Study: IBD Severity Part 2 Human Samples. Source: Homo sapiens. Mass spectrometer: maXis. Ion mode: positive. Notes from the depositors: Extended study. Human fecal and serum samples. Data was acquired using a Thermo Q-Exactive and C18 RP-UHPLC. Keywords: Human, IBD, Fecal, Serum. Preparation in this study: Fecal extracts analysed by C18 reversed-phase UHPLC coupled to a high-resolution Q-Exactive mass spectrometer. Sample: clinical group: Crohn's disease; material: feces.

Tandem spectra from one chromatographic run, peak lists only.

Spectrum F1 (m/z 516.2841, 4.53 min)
89.0630 5
129.1007 6
180.1022 21
183.0632 5
327.1732 5
396.3258 100
397.3275 28
398.3326 11
514.2604 6

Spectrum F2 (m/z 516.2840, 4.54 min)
168.1039 6
180.1023 16
182.1084 5
307.1613 4
330.1708 4
340.1436 4
396.3271 100
397.3291 32
501.2585 5

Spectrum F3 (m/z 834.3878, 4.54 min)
180.1025 100
181.1029 12
211.0952 4
305.1851 30
306.1906 6
530.1953 21
531.2001 8
832.3568 6

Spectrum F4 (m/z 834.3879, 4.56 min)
180.1020 100
181.1044 13
305.1876 29
306.1888 4
530.1945 35
531.1999 8

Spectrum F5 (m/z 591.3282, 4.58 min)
180.1039 4
299.1392 31
299.1732 17
300.1469 10
301.1837 5
344.1693 5
345.1777 5
466.2321 100
467.2416 26
468.2361 7
470.2643 21

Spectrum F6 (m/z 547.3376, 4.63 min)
180.1001 10
255.1464 6
271.1463 10
272.1505 32
273.1536 6
297.1600 29
298.1663 100
299.1702 26
300.1687 5
420.2273 7
421.2299 6
422.2442 71
423.2468 28
424.2535 5
545.3152 10

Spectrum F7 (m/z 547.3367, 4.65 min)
126.0900 5
180.1023 12
225.1397 8
271.1477 9
272.1530 36
273.1565 5
297.1594 26
298.1664 100
299.1718 24
420.2273 24
422.2449 46
423.2504 10
424.2526 5
545.3128 19

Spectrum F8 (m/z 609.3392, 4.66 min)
102.0656 6
124.0770 10
126.0925 11
133.0868 13
150.0599 6
180.1024 100
181.1092 10
301.1558 39
303.1713 53
304.1744 7
315.1399 7
317.1536 11
319.1656 4
347.1543 14
443.1314 6
482.2320 7
484.2422 9
545.3171 4
589.2966 12
590.3104 6

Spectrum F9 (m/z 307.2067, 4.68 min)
83.0853 7
108.0810 5
109.0883 5
122.0963 100
123.1008 14
126.0912 7
136.1123 6
164.1081 10
182.1178 45
183.1210 5
247.1800 7

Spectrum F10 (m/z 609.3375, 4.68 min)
124.0750 6
133.0884 4
168.1046 7
180.1019 100
181.1080 10
182.1198 4
301.1557 60
302.1542 15
303.1685 63
304.1731 10
307.2051 6
317.1493 4
345.1457 4
357.1807 5
358.1972 4
483.2426 4
484.2426 11

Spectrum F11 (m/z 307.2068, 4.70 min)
83.0857 6
108.0800 8
110.0958 4
122.0962 100
123.1004 14
126.0914 6
136.1119 8
164.1075 11
180.1020 6
182.1180 48
183.1216 4
247.1802 6

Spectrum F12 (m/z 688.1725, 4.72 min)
80.0541 6
87.0442 21
89.0597 59
102.0667 30
113.0588 6
124.0829 34
131.0690 16
133.0858 100
134.0899 6
144.0740 7
146.0936 42
166.0938 6
168.1109 14
177.1135 48
180.1093 12
188.1009 13
190.1003 6
199.1267 20
210.1178 8
219.1179 6
221.1388 18
232.1300 11
243.1569 8
265.1724 7
305.1843 6
309.1914 6
327.1917 5
396.1984 9
399.1832 6
415.2512 7
529.1719 5
594.6362 6
622.0306 7
685.2822 5
686.2197 7

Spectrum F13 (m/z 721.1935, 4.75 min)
73.0295 10
80.0549 9
89.0592 38
102.0698 12
111.0717 6
113.0566 4
124.0805 53
131.0697 10
133.0855 100
144.0757 11
146.0944 23
155.0985 20
157.0865 6
166.0911 15
168.1086 8
177.1121 53
178.1154 6
180.1011 6
188.1051 6
190.1253 7
199.1266 11
210.1177 11
212.1296 6
221.1376 22
235.8011 5
237.1302 6
243.1529 11
265.1642 6
276.1594 9
309.1829 7
586.8037 5
660.1634 5
714.8422 4
718.2683 7

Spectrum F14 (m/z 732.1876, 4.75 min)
87.0426 15
89.0599 38
102.0679 43
124.0801 20
131.0705 10
133.0861 100
134.0854 9
144.0791 13
146.0940 15
155.0980 26
166.0884 20
175.0911 16
177.1117 58
178.1627 5
188.1022 13
190.1212 12
193.1132 7
199.1266 16
210.1161 10
219.1234 13
221.1356 29
232.1319 20
238.1194 5
243.1502 9
254.1437 10
265.1704 22
309.1884 10
391.9630 5
430.2398 5
583.9932 5
630.5358 5
632.9628 5
644.0112 9
670.9232 5
680.9557 5

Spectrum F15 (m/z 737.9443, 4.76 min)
71.0507 6
80.0543 6
87.0443 7
89.0608 12
102.0682 12
115.0746 7
124.0809 13
133.0855 100
144.0773 26
146.0915 8
155.0971 10
161.1146 6
166.0886 13
168.1084 11
177.1106 42
188.1036 15
190.1212 12
199.1257 16
210.1163 16
212.1318 8
221.1389 11
232.1258 6
265.1621 6
276.1658 5
280.1610 6
292.9138 5
371.2836 6
529.3309 9
557.7731 5
644.0074 9
645.0035 6
736.3649 6

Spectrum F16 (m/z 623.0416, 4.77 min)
73.0288 12
80.0545 10
87.0440 9
89.0599 48
102.0678 21
124.0808 17
133.0859 60
144.0765 20
146.0944 8
166.0906 19
168.1078 4
177.1124 29
188.1033 13
210.1189 7
221.1407 8
232.1315 9
254.1424 6
265.1657 4
289.9457 4
331.9567 6
351.9617 4
353.9556 4
393.9731 15
413.9791 9
415.9738 12
437.2329 4
455.9903 14
475.9938 14
477.9892 30
481.2563 4
540.0059 87
541.0108 9
558.0173 28
613.3416 5
623.0323 100

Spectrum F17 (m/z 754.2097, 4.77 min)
80.0544 10
87.0443 8
89.0626 21
102.0670 14
113.0571 8
117.0907 10
124.0803 22
131.0724 10
133.0861 100
134.0887 8
146.0935 24
155.0994 11
166.0905 14
175.0966 7
177.1118 85
178.1187 6
188.1083 13
199.1264 23
210.1202 15
212.1372 8
221.1370 22
236.1297 7
243.1516 8
254.1417 10
265.1689 14
309.1911 7
315.1929 7
371.2287 7
395.2338 6
395.7122 6
452.2459 6
469.8243 7
573.7197 6
579.6768 6
620.7498 9
709.0126 7

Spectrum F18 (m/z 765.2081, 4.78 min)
80.0559 12
87.0438 18
89.0592 38
102.0678 7
107.0686 6
113.0596 5
115.0773 6
117.0895 11
124.0801 35
131.0713 8
133.0859 100
144.0778 17
146.0932 25
155.0992 27
168.1070 22
175.0948 15
177.1129 81
180.1048 8
188.1040 14
190.1202 9
199.1247 21
221.1362 25
222.1409 7
232.1286 9
243.1547 20
254.1422 9
255.1419 5
265.1649 13
267.1491 5
280.1432 7
287.1782 9
303.1700 6
309.1864 15
540.6656 6
644.0082 7
763.4260 8

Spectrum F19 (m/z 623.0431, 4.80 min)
73.0287 21
80.0546 12
87.0436 16
89.0594 64
102.0672 27
124.0805 26
133.0856 47
144.0774 10
146.0936 8
155.0980 4
166.0891 5
177.1108 20
221.1374 5
245.9346 4
269.9353 5
289.9425 5
290.9279 5
331.9520 9
351.9618 8
393.9744 16
413.9757 16
415.9734 12
455.9858 17
456.9905 4
457.9886 4
475.9915 17
477.9921 39
478.9842 4
481.2558 5
540.0059 100
541.0064 13
558.0170 30

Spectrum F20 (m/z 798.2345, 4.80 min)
80.0542 13
87.0443 18
89.0590 34
90.0311 5
102.0669 7
117.0903 12
124.0780 13
131.0697 6
133.0852 100
134.0904 7
144.0752 23
146.0956 19
155.1000 38
159.1035 10
161.1177 13
168.1066 23
175.0912 5
177.1129 76
178.1160 10
188.1024 10
210.1197 15
212.1319 14
221.1398 24
245.1430 8
254.1417 6
265.1659 17
283.1731 5
309.1927 15
351.1999 6
359.2077 6
365.2160 5
459.2800 6
513.3412 5
547.3492 6
730.9010 6
746.4046 5

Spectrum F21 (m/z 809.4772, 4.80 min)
89.0596 44
117.0933 9
124.0819 14
133.0860 100
146.0954 16
155.0992 19
166.0875 10
168.1052 6
175.0961 8
176.1035 8
177.1120 68
188.1013 20
190.1193 6
199.1268 17
210.1179 10
212.1367 11
219.1202 6
221.1396 48
226.9516 6
232.1295 11
243.1500 22
254.1470 6
263.1409 6
265.1429 16
265.1666 17
298.1721 7
309.1881 11
331.1996 6
351.2029 6
353.2156 12
483.2775 7
485.2981 11
592.3919 7
595.3547 8
806.4212 6
807.8943 6

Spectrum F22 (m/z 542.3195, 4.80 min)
73.0290 40
80.0543 30
87.0452 14
89.0594 100
102.0673 44
111.0733 4
124.0802 28
133.0858 95
137.0616 9
139.0498 5
144.0755 11
146.0925 17
155.1028 4
166.0901 17
168.1052 4
175.0950 8
177.1126 32
178.1131 5
188.1030 11
196.0855 4
221.1408 9
232.1297 6
249.1233 5
277.0953 7
349.1786 6
393.2107 6
437.2353 4
525.2906 6

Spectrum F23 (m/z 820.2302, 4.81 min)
87.0426 7
89.0603 25
102.0674 15
117.0899 11
124.0803 29
131.0751 7
133.0863 100
144.0761 13
146.0953 11
155.0988 16
166.0918 9
175.0953 6
177.1114 79
188.1019 20
190.0940 9
190.1154 9
199.1279 13
201.1143 6
207.7870 6
219.1132 9
221.1364 32
223.1520 9
232.1290 11
234.1458 11
243.1522 15
254.1441 13
263.1321 8
265.1635 8
283.1769 10
298.1689 9
309.1886 6
353.2139 10
440.2479 6
595.3510 19
596.3549 13
820.2197 6

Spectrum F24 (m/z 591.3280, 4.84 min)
89.0596 7
133.0856 6
299.1392 39
300.1421 7
466.2339 100
467.2368 30
468.2403 6

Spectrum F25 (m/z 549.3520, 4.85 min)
73.0284 4
89.0587 7
124.0806 5
133.0851 5
299.1750 49
300.1832 100
301.1889 17
424.2620 17
425.2658 25
426.2748 9
549.3439 28

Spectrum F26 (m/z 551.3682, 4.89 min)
73.0293 8
80.0546 10
87.0435 5
89.0596 28
102.0673 16
124.0804 10
133.0864 15
144.0761 5
177.1127 8
300.1840 5
301.1911 71
302.1936 16
426.2758 100
427.2773 36
428.2827 6

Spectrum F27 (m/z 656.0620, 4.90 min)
73.0277 5
80.0548 20
87.0445 8
89.0596 42
102.0673 34
113.0601 5
117.0910 10
124.0803 39
133.0854 100
134.0881 9
144.0767 29
146.0946 29
155.0986 15
164.1016 5
166.0901 22
168.1078 8
177.1122 51
178.1168 6
188.1013 14
190.1189 8
199.1245 14
210.1148 13
221.1377 20
222.1391 6
232.1289 11
235.7919 4
254.1423 8
265.1637 4
276.1563 6
419.2199 5
569.3113 5

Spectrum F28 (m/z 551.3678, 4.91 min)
73.0275 9
87.0440 8
89.0587 24
102.0671 10
123.0816 5
126.0902 8
133.0864 11
144.0751 6
155.0437 4
166.0869 12
167.0927 5
168.1039 8
177.1156 8
180.0980 7
196.0829 8
199.0912 4
207.0545 5
299.1744 6
300.1888 10
301.1910 81
302.1926 23
303.2007 4
399.0806 6
424.2682 6
426.2731 100
427.2741 37
428.1878 5
428.2872 6
431.1953 4
505.2736 4
551.3596 53

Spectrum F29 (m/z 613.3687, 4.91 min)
89.0598 5
133.0861 5
180.1020 100
181.1055 13
305.1513 4
305.1835 11

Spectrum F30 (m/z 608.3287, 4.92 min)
73.0289 6
87.0436 5
89.0601 15
102.0680 6
124.0800 5
133.0864 14
177.1138 6
180.1011 100
287.1404 8
305.1496 9
305.1890 4

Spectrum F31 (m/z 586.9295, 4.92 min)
73.0284 11
87.0451 14
89.0591 38
102.0674 50
113.0628 7
124.0811 27
133.0865 100
134.0912 8
144.0762 21
146.0922 33
155.0992 17
166.0879 9
168.1069 12
175.0936 11
177.1125 37
180.1014 8
188.1012 13
190.1199 8
199.1233 15
210.1176 12
220.1280 6
221.1403 20
232.1362 10
263.1295 6
264.8070 6
349.1812 6
371.2230 6
393.2056 6
437.2271 8
462.1981 7
464.2170 19
466.2278 11
481.2682 7
516.2883 6
568.2673 7
569.3137 12

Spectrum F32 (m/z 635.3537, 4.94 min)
73.0259 8
89.0582 6
102.0664 9
124.0805 8
132.0406 5
133.0856 17
137.0642 7
143.0675 7
144.0777 12
146.0949 12
148.0737 5
166.0890 6
168.0987 4
177.1120 13
180.1041 9
202.0832 22
204.0631 8
204.0944 5
206.0798 8
221.1379 8
283.1760 6
285.7799 5
327.1300 6
327.1656 20
328.1364 6
328.1753 8
329.1462 44
330.1481 11
331.1638 100
332.1633 24
520.8948 4

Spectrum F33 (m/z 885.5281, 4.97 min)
133.0892 7
343.1663 6
593.3245 13
778.8527 6
881.5088 6
882.4780 12
883.4948 13
885.5161 100

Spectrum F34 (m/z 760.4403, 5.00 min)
89.0587 4
343.1650 100
344.1645 14
468.2473 58
469.2492 22
635.3544 5
675.1110 5
717.2222 5
760.4310 69

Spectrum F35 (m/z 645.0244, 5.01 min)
102.0672 31
133.0888 23
166.0906 18
168.1029 19
180.1024 100
303.1626 28
305.1898 25
314.6755 16
527.3295 15
559.5656 15
625.3850 16
627.3481 25
643.3198 23

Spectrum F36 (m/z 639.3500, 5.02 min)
166.0894 6
168.0661 9
180.1014 100
181.1043 11
303.1701 5
347.1602 42
348.1671 7
349.1764 4
470.2644 4

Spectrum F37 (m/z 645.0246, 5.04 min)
180.1012 100
303.1701 34
305.1865 69
351.2292 49
352.2278 40
435.2123 72
524.2790 31
527.3275 38
643.2567 27
643.3345 47
645.0187 75

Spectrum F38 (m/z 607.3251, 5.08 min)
108.0815 7
138.0921 8
150.0907 18
167.0869 6
168.1008 42
180.1009 100
181.1068 5
207.0564 5
245.1283 5
273.1655 6
275.1748 19
287.1386 55
288.1403 6
293.1860 52
294.1971 6
301.1546 77
302.1568 21
303.1729 5
305.1489 75
306.1531 16
306.1840 6
486.8281 6
587.2789 8

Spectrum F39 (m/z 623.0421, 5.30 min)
289.9433 8
290.9269 5
331.9507 6
333.9494 5
393.9708 22
395.9664 4
413.9800 8
415.9732 11
455.9872 18
457.9843 4
475.9942 25
477.9900 39
478.9908 6
540.0051 100
541.0116 12
542.0114 4
558.0172 28

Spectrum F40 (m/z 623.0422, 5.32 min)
269.9357 4
289.9425 5
331.9539 8
351.9618 7
371.9703 5
393.9709 16
413.9743 13
415.9720 12
455.9914 14
457.9862 7
475.9933 15
477.9907 33
540.0054 100
541.0082 12
558.0153 31
559.0120 5
